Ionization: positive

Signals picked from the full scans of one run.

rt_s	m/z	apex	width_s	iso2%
677	806.436	2.9e1	4	-
677	1128.556	1.8e1	3	-
677	287.627	7.0e1	4	-
677	278.621	3.1e1	4	-
677	1151.509	1.7e1	3	-
678	1152.529	2.1e1	4	-
678	562.277	6.7e1	2	-
679	637.194	8.7e1	4	-
679	158.961	4.4e1	4	-
679	638.179	3.3e1	4	-
679	617.230	2.4e1	2	-
679	495.186	2.0e1	5	-
679	130.966	1.9e1	6	-
679	631.199	1.6e1	2	-
679	1211.453	1.5e1	4	-
679	601.258	7.4e1	4	-
679	113.962	3.1e1	10	-
679	128.947	2.5e1	3	-
680	158.001	2.2e1	5	-
681	440.273	3.2e1	4	-
681	571.225	2.2e1	4	-
681	545.759	1.6e1	3	-
682	568.223	7.1e1	3	-
682	543.265	5.4e1	3	-
682	355.274	4.4e1	4	-
682	547.347	4.3e1	5	-
682	262.224	3.5e1	3	-
682	1052.599	3.2e1	3	-
682	534.335	2.4e1	4	-
682	406.178	2.2e1	4	-
682	498.312	6.8e1	3	-
682	569.229	4.3e1	4	-
682	243.209	3.5e1	6	-
682	1037.563	3.2e1	3	-
682	1100.515	1.8e1	4	-
682	572.233	1.6e1	3	-
683	701.361	3.3e1	6	-
683	573.221	1.8e1	5	-
683	145.954	1.5e1	5	-
683	158.963	5.5e1	6	-
